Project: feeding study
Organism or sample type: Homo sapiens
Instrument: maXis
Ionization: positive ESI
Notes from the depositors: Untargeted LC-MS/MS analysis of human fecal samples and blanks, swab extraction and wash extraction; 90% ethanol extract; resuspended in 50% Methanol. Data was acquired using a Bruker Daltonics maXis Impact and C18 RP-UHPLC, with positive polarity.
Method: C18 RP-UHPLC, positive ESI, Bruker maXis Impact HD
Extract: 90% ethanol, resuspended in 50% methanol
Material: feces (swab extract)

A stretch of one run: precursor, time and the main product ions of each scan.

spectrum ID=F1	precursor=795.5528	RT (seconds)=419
- 795.553 [100]
- 323.259 [3]
- 324.262 [1]
- 237.111 [1]
- 793.533 [1]
- 123.042 [1]
- 133.086 [1]
- 197.082 [1]

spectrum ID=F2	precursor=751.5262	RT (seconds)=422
- 751.526 [100]

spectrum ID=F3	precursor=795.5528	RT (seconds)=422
- 795.553 [100]
- 324.293 [2]
- 133.085 [1]

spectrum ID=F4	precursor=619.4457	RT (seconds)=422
- 619.446 [100]
- 540.012 [1]
- 617.429 [1]

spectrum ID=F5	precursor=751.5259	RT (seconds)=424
- 751.526 [100]

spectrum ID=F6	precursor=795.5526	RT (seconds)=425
- 795.552 [100]

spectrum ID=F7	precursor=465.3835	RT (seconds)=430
- 165.093 [100]
- 133.087 [17]
- 89.060 [13]
- 166.096 [10]
- 177.113 [5]
- 205.124 [5]
- 137.097 [4]
- 85.101 [3]
- 109.103 [2]
- 283.178 [2]
- 123.081 [2]
- 239.154 [2]

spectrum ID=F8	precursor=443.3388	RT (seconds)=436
- 443.338 [100]
- 389.174 [6]
- 179.069 [5]
- 315.100 [5]
- 259.037 [4]
- 165.093 [4]
- 333.110 [3]
- 343.168 [2]
- 371.163 [1]
- 287.104 [1]
- 177.030 [1]
- 390.176 [1]
- 277.049 [1]
- 159.019 [1]
- 231.043 [1]
- 197.081 [1]
- 180.991 [1]

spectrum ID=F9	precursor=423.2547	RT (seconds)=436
- 180.991 [100]
- 162.980 [37]
- 152.996 [31]
- 134.985 [17]
- 199.002 [8]
- 181.994 [4]
- 237.054 [4]

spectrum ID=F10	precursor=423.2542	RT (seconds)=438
- 180.991 [100]
- 162.980 [39]
- 152.995 [31]
- 134.985 [18]
- 199.001 [9]
- 89.060 [5]
- 237.054 [4]
- 133.086 [4]
- 123.081 [4]
- 237.111 [4]
- 181.994 [3]
- 123.042 [3]
- 107.087 [3]
- 71.086 [2]
- 109.102 [2]
- 177.113 [2]

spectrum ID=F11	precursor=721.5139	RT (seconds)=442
- 721.513 [100]
- 123.081 [3]
- 123.042 [2]
- 209.081 [2]
- 211.095 [2]
- 137.058 [2]
- 237.111 [2]
- 197.081 [2]
- 177.090 [1]
- 719.490 [1]
- 137.096 [1]
- 181.086 [1]
- 445.232 [1]
- 113.061 [1]
- 325.169 [1]
- 255.123 [1]
- 403.201 [1]
- 719.348 [1]
- 407.206 [1]
- 133.087 [1]
- 239.128 [1]
- 323.146 [1]

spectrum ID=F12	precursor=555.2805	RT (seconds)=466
- 295.155 [100]
- 137.057 [93]
- 123.041 [73]
- 181.085 [72]
- 209.080 [61]
- 193.085 [59]
- 223.094 [58]
- 253.105 [54]
- 123.081 [51]
- 237.111 [47]
- 211.096 [44]
- 323.148 [44]
- 179.069 [42]
- 197.081 [42]
- 195.102 [40]
- 121.063 [40]
- 253.140 [38]
- 555.282 [37]
- 311.147 [36]
- 179.107 [34]
- 239.126 [34]
- 251.127 [33]

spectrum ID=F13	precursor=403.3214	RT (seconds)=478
- 403.322 [100]
- 123.042 [33]
- 97.066 [29]
- 255.119 [27]
- 183.063 [20]
- 99.045 [19]
- 137.058 [18]
- 169.089 [18]
- 137.097 [17]
- 153.090 [16]
- 123.081 [14]
- 197.080 [13]
- 165.051 [12]
- 181.089 [11]
- 105.071 [10]
- 111.079 [10]
- 329.161 [9]
- 95.087 [9]
- 109.066 [9]
- 195.099 [9]
- 111.043 [9]
- 213.117 [9]

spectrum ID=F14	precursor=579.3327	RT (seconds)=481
- 262.997 [100]
- 180.991 [69]
- 235.002 [33]
- 244.984 [28]
- 319.060 [16]
- 162.980 [15]
- 123.082 [14]
- 216.990 [12]
- 237.053 [11]
- 323.149 [10]
- 219.006 [9]
- 393.138 [9]
- 264.000 [9]
- 449.197 [9]
- 329.160 [8]
- 99.044 [8]
- 197.081 [8]
- 209.080 [8]
- 255.125 [7]
- 123.043 [7]
- 237.111 [7]
- 199.001 [7]

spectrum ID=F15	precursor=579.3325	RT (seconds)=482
- 262.997 [100]
- 180.990 [52]
- 235.002 [31]
- 244.986 [22]
- 319.062 [15]
- 216.990 [11]
- 123.080 [10]
- 123.041 [10]
- 162.981 [9]
- 264.001 [9]
- 237.054 [8]
- 195.098 [8]
- 393.135 [7]
- 577.328 [7]
- 181.085 [7]
- 295.154 [7]
- 295.115 [6]
- 449.197 [6]
- 211.097 [6]
- 309.131 [6]
- 197.082 [5]
- 223.098 [5]

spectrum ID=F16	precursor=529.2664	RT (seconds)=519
- 123.042 [100]
- 181.084 [51]
- 209.079 [50]
- 123.081 [46]
- 267.122 [45]
- 137.057 [43]
- 223.096 [39]
- 195.100 [33]
- 137.096 [29]
- 183.062 [28]
- 97.066 [25]
- 255.122 [25]
- 123.117 [24]
- 269.140 [23]
- 529.266 [23]
- 197.078 [23]
- 165.091 [22]
- 121.062 [21]
- 193.085 [20]
- 153.089 [20]
- 251.091 [20]
- 169.085 [19]

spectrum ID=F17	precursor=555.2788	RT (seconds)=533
- 123.041 [100]
- 181.084 [65]
- 311.150 [54]
- 251.127 [52]
- 237.110 [51]
- 197.079 [48]
- 137.057 [48]
- 295.153 [45]
- 223.095 [44]
- 209.080 [43]
- 123.081 [39]
- 195.099 [38]
- 193.083 [37]
- 553.267 [35]
- 267.121 [34]
- 179.068 [33]
- 293.140 [32]
- 553.298 [32]
- 295.116 [32]
- 313.162 [31]
- 255.121 [30]
- 253.142 [30]

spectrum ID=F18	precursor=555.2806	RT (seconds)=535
- 123.041 [100]
- 181.084 [66]
- 209.079 [51]
- 237.109 [49]
- 295.153 [44]
- 311.148 [40]
- 137.058 [35]
- 255.121 [35]
- 193.084 [34]
- 251.125 [33]
- 295.117 [31]
- 139.074 [29]
- 309.131 [27]
- 195.100 [26]
- 553.295 [26]
- 555.277 [25]
- 179.068 [25]
- 99.043 [25]
- 123.079 [24]
- 267.121 [24]
- 223.094 [23]
- 277.139 [23]

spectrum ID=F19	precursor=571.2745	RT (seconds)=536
- 123.041 [100]
- 137.058 [53]
- 209.080 [50]
- 181.086 [48]
- 195.100 [47]
- 267.120 [46]
- 197.079 [46]
- 329.158 [44]
- 237.109 [43]
- 311.148 [41]
- 123.081 [38]
- 253.105 [38]
- 569.295 [33]
- 255.122 [33]
- 251.126 [29]
- 297.133 [27]
- 323.148 [26]
- 223.096 [24]
- 295.114 [23]
- 179.070 [23]
- 295.151 [23]
- 309.132 [22]

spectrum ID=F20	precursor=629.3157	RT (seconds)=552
- 329.158 [100]
- 123.041 [89]
- 255.121 [67]
- 181.084 [61]
- 197.077 [61]
- 341.159 [50]
- 237.111 [48]
- 209.079 [48]
- 137.058 [46]
- 323.149 [41]
- 311.150 [40]
- 325.163 [38]
- 267.121 [37]
- 295.153 [36]
- 193.084 [33]
- 195.101 [32]
- 223.096 [31]
- 179.068 [31]
- 139.075 [29]
- 627.488 [29]
- 221.115 [27]
- 251.125 [26]

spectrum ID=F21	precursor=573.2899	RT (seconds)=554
- 123.042 [100]
- 571.469 [71]
- 181.083 [66]
- 329.158 [64]
- 137.058 [63]
- 197.080 [62]
- 311.148 [57]
- 209.079 [54]
- 211.095 [52]
- 195.101 [50]
- 237.111 [46]
- 255.121 [46]
- 193.084 [44]
- 223.095 [43]
- 139.075 [38]
- 295.154 [37]
- 123.081 [36]
- 251.127 [32]
- 267.119 [28]
- 179.068 [27]
- 327.142 [25]
- 269.133 [25]

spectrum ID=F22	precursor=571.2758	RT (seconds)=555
- 123.041 [100]
- 181.085 [81]
- 209.079 [70]
- 329.157 [59]
- 255.121 [54]
- 137.058 [51]
- 195.099 [44]
- 123.080 [40]
- 237.110 [39]
- 295.153 [37]
- 267.120 [35]
- 311.146 [34]
- 193.084 [32]
- 197.078 [32]
- 323.147 [31]
- 313.165 [30]
- 325.162 [29]
- 239.089 [28]
- 183.063 [27]
- 235.131 [27]
- 253.104 [25]
- 569.287 [24]

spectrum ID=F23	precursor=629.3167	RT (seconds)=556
- 329.159 [100]
- 181.084 [72]
- 123.041 [66]
- 137.058 [64]
- 197.080 [50]
- 255.122 [45]
- 237.110 [43]
- 341.160 [42]
- 325.162 [40]
- 295.153 [38]
- 323.149 [37]
- 209.080 [33]
- 195.101 [33]
- 311.146 [31]
- 193.084 [31]
- 123.083 [29]
- 179.104 [28]
- 253.105 [27]
- 627.490 [27]
- 627.325 [26]
- 99.045 [25]
- 221.116 [25]

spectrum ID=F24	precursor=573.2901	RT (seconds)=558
- 123.041 [100]
- 329.157 [90]
- 181.085 [60]
- 197.078 [57]
- 571.473 [56]
- 311.147 [50]
- 195.101 [50]
- 137.058 [45]
- 237.110 [44]
- 255.120 [39]
- 267.122 [37]
- 97.065 [36]
- 123.080 [31]
- 211.094 [30]
- 179.105 [27]
- 253.104 [27]
- 169.086 [26]
- 209.077 [26]
- 295.153 [26]
- 573.285 [25]
- 313.165 [24]
- 193.083 [23]

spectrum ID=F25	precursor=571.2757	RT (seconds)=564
- 123.042 [100]
- 181.084 [72]
- 237.110 [65]
- 197.079 [64]
- 209.079 [60]
- 123.080 [52]
- 329.157 [46]
- 267.119 [45]
- 569.298 [40]
- 255.120 [39]
- 195.098 [37]
- 311.150 [35]
- 325.159 [35]
- 137.058 [34]
- 183.064 [32]
- 313.166 [32]
- 323.145 [31]
- 295.151 [31]
- 121.064 [27]
- 223.094 [26]
- 295.119 [26]
- 253.106 [26]

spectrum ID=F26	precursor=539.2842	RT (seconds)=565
- 123.042 [100]
- 123.080 [55]
- 282.281 [53]
- 295.153 [51]
- 181.084 [47]
- 209.079 [45]
- 193.082 [43]
- 223.095 [37]
- 279.119 [36]
- 237.112 [35]
- 109.101 [33]
- 251.126 [32]
- 295.116 [31]
- 253.141 [31]
- 197.080 [31]
- 137.057 [31]
- 195.101 [29]
- 139.075 [29]
- 179.106 [28]
- 123.117 [27]
- 235.130 [26]
- 293.136 [26]

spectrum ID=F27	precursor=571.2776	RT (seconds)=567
- 181.084 [100]
- 123.042 [98]
- 329.157 [93]
- 209.079 [79]
- 237.110 [72]
- 195.100 [66]
- 137.058 [64]
- 311.149 [63]
- 123.080 [48]
- 97.064 [48]
- 295.153 [48]
- 197.079 [48]
- 255.121 [47]
- 325.163 [44]
- 569.441 [44]
- 251.127 [43]
- 267.121 [40]
- 569.296 [39]
- 193.082 [38]
- 139.074 [37]
- 253.104 [36]
- 211.093 [35]

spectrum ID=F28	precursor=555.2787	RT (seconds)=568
- 123.041 [100]
- 181.084 [77]
- 123.081 [70]
- 295.152 [70]
- 137.057 [62]
- 197.078 [58]
- 209.078 [56]
- 267.121 [53]
- 311.150 [52]
- 195.099 [52]
- 295.116 [50]
- 109.102 [45]
- 281.138 [44]
- 237.110 [43]
- 223.095 [42]
- 251.126 [41]
- 177.088 [38]
- 179.069 [37]
- 193.083 [35]
- 553.306 [34]
- 179.105 [34]
- 309.165 [34]

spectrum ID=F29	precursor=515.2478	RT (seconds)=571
- 123.041 [100]
- 123.080 [62]
- 181.084 [54]
- 209.079 [54]
- 195.100 [46]
- 237.109 [42]
- 197.079 [40]
- 255.120 [37]
- 137.056 [37]
- 256.264 [35]
- 267.124 [28]
- 283.262 [27]
- 179.067 [25]
- 512.505 [24]
- 223.094 [23]
- 311.148 [23]
- 165.053 [22]
- 235.129 [21]
- 97.064 [21]
- 179.105 [21]
- 193.083 [20]
- 269.136 [20]

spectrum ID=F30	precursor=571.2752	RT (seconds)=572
- 123.042 [100]
- 181.084 [85]
- 329.157 [70]
- 123.081 [65]
- 267.123 [65]
- 311.149 [65]
- 237.110 [65]
- 209.079 [60]
- 197.077 [58]
- 255.121 [57]
- 295.151 [56]
- 137.057 [54]
- 195.099 [51]
- 325.163 [45]
- 183.063 [40]
- 569.300 [39]
- 177.089 [39]
- 327.142 [37]
- 223.095 [37]
- 251.125 [37]
- 139.074 [34]
- 109.102 [34]

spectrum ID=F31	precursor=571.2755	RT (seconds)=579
- 123.041 [100]
- 137.058 [68]
- 329.157 [68]
- 181.083 [68]
- 209.080 [61]
- 123.080 [54]
- 295.153 [53]
- 195.098 [51]
- 197.079 [51]
- 255.121 [49]
- 193.085 [47]
- 237.110 [46]
- 311.146 [43]
- 267.120 [43]
- 569.295 [39]
- 139.075 [39]
- 253.105 [33]
- 97.064 [31]
- 179.105 [30]
- 137.094 [29]
- 313.161 [26]
- 211.094 [26]

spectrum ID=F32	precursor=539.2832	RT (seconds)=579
- 282.280 [100]
- 123.042 [69]
- 295.153 [67]
- 237.110 [65]
- 181.084 [59]
- 193.085 [45]
- 279.121 [44]
- 295.113 [43]
- 123.080 [43]
- 109.100 [41]
- 123.116 [40]
- 121.102 [36]
- 539.281 [36]
- 293.135 [36]
- 267.122 [35]
- 195.101 [34]
- 223.095 [34]
- 137.056 [33]
- 251.125 [31]
- 537.261 [31]
- 177.089 [30]
- 235.130 [29]

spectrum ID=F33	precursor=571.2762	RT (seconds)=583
- 123.041 [100]
- 329.156 [47]
- 181.082 [45]
- 237.109 [40]
- 197.078 [34]
- 209.079 [34]
- 255.121 [31]
- 295.152 [31]
- 195.099 [29]
- 311.147 [27]
- 123.081 [27]
- 137.056 [25]
- 253.104 [24]
- 327.145 [23]
- 325.159 [21]
- 193.084 [21]
- 323.145 [21]
- 251.127 [20]
- 313.163 [20]
- 267.120 [19]
- 183.065 [19]
- 113.060 [18]

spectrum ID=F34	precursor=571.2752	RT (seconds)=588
- 123.041 [100]
- 181.083 [92]
- 123.080 [86]
- 237.111 [81]
- 329.158 [77]
- 195.101 [69]
- 197.078 [66]
- 137.057 [66]
- 295.153 [56]
- 311.147 [55]
- 209.078 [53]
- 255.119 [50]
- 267.120 [49]
- 235.131 [45]
- 253.106 [43]
- 569.318 [43]
- 183.064 [41]
- 165.090 [40]
- 283.111 [36]
- 97.063 [35]
- 313.161 [35]
- 165.052 [34]

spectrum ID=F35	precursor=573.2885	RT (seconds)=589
- 329.159 [100]
- 255.120 [87]
- 123.041 [82]
- 123.081 [80]
- 181.084 [76]
- 195.100 [68]
- 571.468 [63]
- 137.057 [63]
- 97.065 [57]
- 237.111 [51]
- 311.146 [50]
- 197.076 [48]
- 209.078 [45]
- 179.106 [39]
- 137.097 [37]
- 295.155 [35]
- 99.043 [33]
- 313.162 [33]
- 193.083 [32]
- 179.067 [31]
- 165.091 [31]
- 573.289 [29]

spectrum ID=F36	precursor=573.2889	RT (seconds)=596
- 123.041 [100]
- 181.084 [70]
- 329.157 [64]
- 123.080 [61]
- 137.057 [55]
- 195.099 [52]
- 197.078 [45]
- 237.112 [41]
- 97.064 [41]
- 255.120 [39]
- 209.078 [38]
- 571.471 [33]
- 295.151 [32]
- 325.162 [32]
- 571.305 [32]
- 113.060 [32]
- 311.146 [31]
- 179.104 [30]
- 124.087 [29]
- 323.146 [28]
- 177.089 [27]
- 251.125 [27]

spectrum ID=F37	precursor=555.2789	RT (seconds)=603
- 123.080 [100]
- 123.041 [89]
- 237.111 [83]
- 181.084 [65]
- 223.094 [56]
- 209.077 [50]
- 177.090 [49]
- 97.063 [47]
- 311.145 [45]
- 179.069 [45]
- 251.126 [45]
- 137.097 [42]
- 193.083 [42]
- 295.152 [42]
- 124.087 [41]
- 255.122 [40]
- 179.105 [38]
- 137.057 [38]
- 121.101 [37]
- 165.051 [36]
- 555.277 [35]
- 297.133 [34]

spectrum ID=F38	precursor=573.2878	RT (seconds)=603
- 123.041 [100]
- 123.080 [95]
- 329.158 [70]
- 237.109 [56]
- 181.083 [56]
- 197.079 [54]
- 255.120 [43]
- 195.098 [39]
- 169.084 [37]
- 137.056 [37]
- 311.147 [37]
- 571.466 [36]
- 571.310 [35]
- 209.079 [35]
- 97.065 [35]
- 124.086 [34]
- 153.091 [31]
- 137.096 [29]
- 121.100 [28]
- 179.107 [27]
- 111.080 [27]
- 223.095 [27]

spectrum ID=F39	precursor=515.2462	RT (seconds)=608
- 123.041 [100]
- 123.081 [82]
- 181.084 [67]
- 237.111 [58]
- 137.057 [47]
- 197.079 [46]
- 124.086 [45]
- 195.100 [44]
- 255.118 [38]
- 153.092 [34]
- 209.077 [33]
- 513.262 [32]
- 109.101 [32]
- 137.096 [29]
- 95.085 [29]
- 97.064 [28]
- 99.044 [28]
- 139.074 [27]
- 113.060 [27]
- 177.089 [27]
- 267.120 [26]
- 179.104 [25]

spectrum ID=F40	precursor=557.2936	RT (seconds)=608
- 123.080 [100]
- 123.041 [82]
- 195.100 [78]
- 181.083 [70]
- 311.150 [50]
- 255.121 [47]
- 237.109 [46]
- 295.153 [44]
- 197.077 [44]
- 124.086 [42]
- 137.057 [41]
- 235.130 [41]
- 97.065 [36]
- 295.116 [35]
- 193.084 [34]
- 169.087 [32]
- 137.095 [30]
- 209.078 [29]
- 113.059 [28]
- 253.139 [28]
- 223.094 [27]
- 557.295 [27]

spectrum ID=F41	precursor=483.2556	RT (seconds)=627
- 124.087 [100]
- 123.080 [58]
- 237.111 [47]
- 181.084 [41]
- 97.064 [38]
- 123.041 [35]
- 209.079 [30]
- 193.083 [29]
- 251.127 [28]
- 139.075 [25]
- 137.095 [25]
- 179.105 [24]
- 481.268 [23]
- 197.079 [20]
- 295.151 [19]
- 179.067 [19]
- 177.089 [18]
- 123.117 [17]
- 480.290 [17]
- 195.102 [16]
- 113.060 [16]
- 277.139 [15]

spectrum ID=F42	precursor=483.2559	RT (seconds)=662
- 124.086 [100]
- 123.080 [49]
- 237.109 [25]
- 109.064 [21]
- 181.085 [18]
- 179.103 [17]
- 139.076 [17]
- 123.041 [17]
- 179.067 [16]
- 153.091 [15]
- 107.083 [15]
- 97.064 [14]
- 137.057 [14]
- 209.078 [14]
- 195.100 [14]
- 223.093 [13]
- 295.153 [13]
- 483.259 [12]
- 109.099 [12]
- 481.258 [11]
- 99.045 [11]
- 165.051 [10]

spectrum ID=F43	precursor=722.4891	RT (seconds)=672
- 551.327 [100]
- 607.390 [87]
- 495.266 [82]
- 663.452 [62]
- 608.391 [38]
- 552.328 [35]
- 664.456 [33]
- 496.269 [27]
- 439.202 [15]
- 685.433 [14]
- 123.080 [9]
- 440.206 [7]
- 123.041 [7]
- 553.329 [7]
- 197.078 [6]
- 609.396 [6]
- 497.273 [6]
- 181.083 [6]
- 124.086 [5]
- 97.064 [5]
- 113.058 [4]
- 686.440 [4]

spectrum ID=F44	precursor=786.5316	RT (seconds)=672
- 124.086 [100]
- 663.452 [58]
- 551.328 [52]
- 607.390 [48]
- 495.266 [36]
- 664.453 [28]
- 552.333 [27]
- 608.396 [19]
- 123.080 [17]
- 137.057 [12]
- 181.084 [11]
- 197.076 [11]
- 123.040 [10]
- 209.077 [10]
- 295.151 [10]
- 139.074 [9]
- 223.093 [9]
- 496.268 [9]
- 253.105 [9]
- 255.121 [8]
- 122.096 [8]
- 237.110 [7]

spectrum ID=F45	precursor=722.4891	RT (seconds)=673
- 551.327 [100]
- 607.389 [95]
- 495.264 [87]
- 663.450 [69]
- 608.392 [41]
- 552.330 [41]
- 664.454 [35]
- 496.266 [29]
- 685.433 [13]
- 439.205 [13]
- 609.397 [11]
- 553.329 [9]
- 497.269 [8]
- 665.456 [6]
- 686.438 [5]
- 123.080 [5]
- 197.077 [4]
- 137.094 [3]
- 255.121 [3]
- 440.202 [3]
- 113.057 [3]
- 99.044 [3]

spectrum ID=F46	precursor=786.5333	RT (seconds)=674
- 124.086 [100]
- 607.389 [43]
- 495.264 [40]
- 551.327 [39]
- 663.451 [35]
- 552.329 [18]
- 608.392 [16]
- 664.454 [12]
- 496.269 [11]
- 125.089 [7]
- 237.109 [7]
- 122.094 [6]
- 439.201 [6]
- 123.081 [6]
- 123.041 [6]
- 125.059 [5]
- 211.093 [5]
- 387.200 [5]
- 97.064 [5]
- 195.101 [5]
- 255.119 [4]
- 137.057 [4]

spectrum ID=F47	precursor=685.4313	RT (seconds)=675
- 685.433 [100]
- 137.057 [12]
- 255.118 [11]
- 181.082 [10]
- 123.080 [9]
- 123.042 [9]
- 237.111 [9]
- 113.058 [8]
- 179.105 [8]
- 329.159 [8]
- 97.064 [7]
- 209.077 [7]
- 195.098 [7]
- 343.171 [6]
- 124.084 [6]
- 311.147 [6]
- 381.196 [6]
- 369.190 [6]
- 197.079 [6]
- 341.154 [6]
- 149.095 [5]
- 683.595 [5]

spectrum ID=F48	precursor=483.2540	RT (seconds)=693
- 124.086 [100]
- 123.079 [46]
- 97.065 [33]
- 237.107 [22]
- 179.102 [21]
- 137.096 [19]
- 113.058 [19]
- 195.100 [19]
- 111.078 [17]
- 123.041 [17]
- 125.057 [16]
- 483.254 [15]
- 125.092 [15]
- 109.063 [15]
- 169.082 [14]
- 109.098 [13]
- 135.080 [13]
- 121.100 [13]
- 481.245 [13]
- 177.089 [12]
- 177.126 [12]
- 223.094 [12]

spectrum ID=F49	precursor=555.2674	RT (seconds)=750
- 123.039 [100]
- 237.106 [65]
- 295.148 [53]
- 251.121 [48]
- 209.075 [40]
- 181.080 [38]
- 197.074 [37]
- 137.055 [36]
- 311.144 [33]
- 179.065 [33]
- 223.090 [33]
- 553.289 [33]
- 195.094 [30]
- 267.117 [28]
- 235.128 [28]
- 193.080 [27]
- 255.117 [27]
- 351.171 [26]
- 283.111 [23]
- 221.110 [23]
- 253.101 [22]
- 239.085 [22]

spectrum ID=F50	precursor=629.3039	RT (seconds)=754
- 329.152 [100]
- 123.038 [69]
- 181.081 [57]
- 255.116 [54]
- 311.142 [52]
- 209.075 [44]
- 195.097 [40]
- 251.123 [40]
- 323.139 [37]
- 197.076 [34]
- 223.092 [32]
- 369.183 [32]
- 295.148 [31]
- 325.157 [30]
- 327.141 [30]
- 627.319 [30]
- 137.054 [29]
- 207.095 [26]
- 237.107 [26]
- 309.124 [25]
- 267.115 [25]
- 253.097 [25]

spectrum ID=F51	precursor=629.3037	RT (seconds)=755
- 329.150 [100]
- 123.039 [75]
- 197.075 [54]
- 341.151 [48]
- 255.116 [48]
- 195.096 [48]
- 181.080 [47]
- 209.075 [46]
- 137.055 [43]
- 311.141 [34]
- 323.142 [33]
- 629.298 [33]
- 237.105 [33]
- 325.154 [33]
- 183.060 [31]
- 211.088 [28]
- 369.179 [27]
- 223.091 [27]
- 121.060 [25]
- 309.124 [24]
- 253.136 [22]
- 253.100 [22]

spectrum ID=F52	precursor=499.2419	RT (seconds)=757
- 123.039 [100]
- 237.106 [58]
- 181.080 [52]
- 209.075 [50]
- 193.080 [44]
- 255.117 [43]
- 179.064 [42]
- 197.074 [38]
- 195.095 [37]
- 267.116 [35]
- 223.090 [35]
- 295.148 [29]
- 497.258 [29]
- 179.100 [28]
- 251.121 [26]
- 253.102 [20]
- 311.139 [20]
- 137.056 [20]
- 163.071 [19]
- 165.049 [19]
- 499.243 [18]
- 235.125 [18]

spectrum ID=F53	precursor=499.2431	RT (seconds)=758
- 123.039 [100]
- 181.082 [79]
- 237.105 [72]
- 195.096 [53]
- 209.075 [50]
- 137.054 [48]
- 255.117 [45]
- 223.091 [42]
- 253.100 [39]
- 179.065 [39]
- 267.115 [37]
- 497.261 [35]
- 251.121 [33]
- 309.160 [33]
- 235.126 [32]
- 193.078 [32]
- 295.147 [30]
- 183.059 [27]
- 177.085 [27]
- 311.142 [26]
- 499.244 [23]
- 207.094 [22]

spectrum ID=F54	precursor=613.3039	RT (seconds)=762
- 123.040 [100]
- 295.148 [71]
- 311.141 [70]
- 181.080 [51]
- 209.075 [50]
- 329.151 [50]
- 323.141 [48]
- 197.073 [47]
- 341.152 [44]
- 195.096 [44]
- 610.330 [41]
- 137.055 [35]
- 237.105 [35]
- 611.326 [34]
- 313.156 [34]
- 253.136 [31]
- 253.100 [30]
- 251.121 [30]
- 267.116 [29]
- 611.295 [28]
- 223.089 [27]
- 255.117 [25]

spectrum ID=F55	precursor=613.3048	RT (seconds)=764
- 123.039 [100]
- 237.106 [70]
- 329.150 [56]
- 209.075 [48]
- 181.078 [47]
- 610.330 [45]
- 137.054 [43]
- 295.148 [43]
- 311.140 [40]
- 253.101 [38]
- 255.118 [38]
- 197.075 [34]
- 193.080 [32]
- 223.091 [29]
- 341.151 [29]
- 323.137 [28]
- 307.146 [25]
- 221.113 [25]
- 235.129 [25]
- 295.108 [23]
- 369.185 [22]
- 195.095 [20]

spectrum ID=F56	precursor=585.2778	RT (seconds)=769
- 123.038 [100]
- 137.054 [63]
- 329.149 [60]
- 209.073 [54]
- 295.146 [43]
- 181.080 [43]
- 255.116 [41]
- 197.075 [41]
- 193.080 [40]
- 237.106 [36]
- 323.142 [36]
- 311.141 [35]
- 267.117 [35]
- 195.095 [32]
- 207.093 [27]
- 251.121 [23]
- 223.090 [23]
- 341.150 [23]
- 281.132 [22]
- 327.136 [22]
- 177.087 [21]
- 221.112 [21]

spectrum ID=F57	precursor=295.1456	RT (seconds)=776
- 179.064 [100]
- 237.105 [75]
- 293.168 [15]
- 293.129 [13]
- 195.095 [12]
- 295.145 [12]
- 123.078 [12]
- 123.038 [11]
- 235.089 [9]
- 179.101 [8]
- 137.053 [8]
- 235.129 [7]
- 238.108 [7]
- 163.071 [6]
- 207.097 [6]
- 205.079 [6]
- 165.086 [5]
- 109.063 [5]
- 223.092 [5]
- 293.092 [4]
- 181.077 [4]
- 137.093 [4]

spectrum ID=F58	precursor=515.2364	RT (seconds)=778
- 123.039 [100]
- 181.079 [43]
- 195.095 [36]
- 255.117 [35]
- 237.105 [32]
- 209.073 [31]
- 267.114 [28]
- 197.074 [27]
- 311.141 [26]
- 325.155 [21]
- 253.099 [21]
- 515.243 [19]
- 183.058 [19]
- 177.086 [18]
- 137.056 [17]
- 193.080 [16]
- 179.066 [15]
- 163.068 [15]
- 179.100 [15]
- 513.252 [15]
- 295.143 [14]
- 251.122 [14]

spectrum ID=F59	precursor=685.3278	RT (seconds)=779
- 123.039 [100]
- 329.151 [64]
- 181.079 [64]
- 237.105 [61]
- 255.116 [60]
- 341.148 [50]
- 137.055 [49]
- 209.075 [48]
- 197.076 [46]
- 325.157 [44]
- 311.143 [38]
- 367.164 [38]
- 381.179 [38]
- 223.090 [37]
- 251.121 [36]
- 685.326 [36]
- 195.096 [35]
- 295.145 [34]
- 179.064 [34]
- 369.179 [33]
- 193.080 [32]
- 211.089 [29]

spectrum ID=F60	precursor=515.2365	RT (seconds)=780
- 123.039 [100]
- 197.075 [62]
- 209.074 [55]
- 195.096 [48]
- 137.054 [47]
- 237.105 [43]
- 181.080 [41]
- 267.114 [41]
- 255.115 [39]
- 183.058 [37]
- 179.064 [33]
- 253.100 [28]
- 251.122 [26]
- 513.258 [26]
- 295.148 [25]
- 223.089 [24]
- 211.090 [21]
- 309.165 [21]
- 515.236 [20]
- 193.078 [20]
- 271.109 [19]
- 121.060 [19]

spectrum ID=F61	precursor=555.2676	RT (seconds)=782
- 123.039 [100]
- 181.080 [84]
- 237.104 [82]
- 295.146 [55]
- 553.285 [50]
- 197.076 [47]
- 195.096 [45]
- 221.110 [43]
- 179.064 [42]
- 235.127 [42]
- 209.075 [40]
- 277.136 [40]
- 267.116 [39]
- 137.054 [38]
- 255.114 [37]
- 251.122 [36]
- 193.079 [35]
- 177.086 [33]
- 311.139 [32]
- 163.068 [28]
- 283.114 [28]
- 295.108 [27]

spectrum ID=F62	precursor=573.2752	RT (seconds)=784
- 181.080 [100]
- 123.039 [76]
- 255.116 [73]
- 329.148 [63]
- 197.075 [51]
- 267.118 [48]
- 237.106 [42]
- 137.055 [41]
- 195.096 [39]
- 325.160 [35]
- 295.148 [35]
- 209.074 [33]
- 311.142 [32]
- 283.109 [30]
- 211.088 [29]
- 183.058 [28]
- 313.153 [27]
- 281.131 [26]
- 269.132 [26]
- 193.080 [25]
- 571.298 [25]
- 163.069 [23]

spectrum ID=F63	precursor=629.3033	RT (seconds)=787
- 329.152 [100]
- 123.040 [69]
- 195.096 [63]
- 325.158 [59]
- 255.116 [56]
- 181.080 [54]
- 137.054 [54]
- 237.107 [51]
- 311.141 [50]
- 197.074 [45]
- 209.075 [44]
- 193.080 [41]
- 327.138 [39]
- 323.142 [37]
- 295.145 [37]
- 251.121 [36]
- 341.153 [34]
- 627.322 [34]
- 313.157 [31]
- 235.126 [30]
- 629.308 [29]
- 183.060 [27]

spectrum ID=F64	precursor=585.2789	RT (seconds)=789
- 181.080 [100]
- 329.152 [85]
- 209.075 [82]
- 123.039 [80]
- 237.106 [65]
- 137.055 [64]
- 223.091 [63]
- 311.141 [57]
- 325.157 [51]
- 341.150 [49]
- 583.276 [45]
- 281.133 [44]
- 295.149 [42]
- 197.076 [39]
- 179.066 [39]
- 251.121 [38]
- 313.157 [37]
- 255.114 [37]
- 253.137 [35]
- 193.080 [34]
- 211.091 [34]
- 583.325 [33]

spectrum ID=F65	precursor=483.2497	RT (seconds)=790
- 123.039 [100]
- 237.107 [78]
- 181.082 [54]
- 223.092 [52]
- 483.248 [49]
- 251.122 [48]
- 481.245 [47]
- 209.074 [46]
- 195.097 [46]
- 179.065 [45]
- 267.116 [40]
- 255.116 [32]
- 295.148 [30]
- 179.102 [29]
- 193.081 [28]
- 177.087 [28]
- 137.056 [27]
- 139.072 [27]
- 239.085 [27]
- 351.176 [25]
- 277.137 [25]
- 221.114 [24]

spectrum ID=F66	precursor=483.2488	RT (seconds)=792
- 123.040 [100]
- 237.108 [68]
- 181.081 [61]
- 295.148 [60]
- 223.090 [59]
- 481.267 [59]
- 195.096 [55]
- 483.247 [55]
- 209.076 [55]
- 137.055 [44]
- 193.081 [35]
- 235.127 [34]
- 293.134 [33]
- 251.122 [32]
- 267.117 [32]
- 179.067 [29]
- 283.111 [28]
- 253.140 [28]
- 253.100 [28]
- 221.111 [27]
- 179.102 [26]
- 325.160 [26]
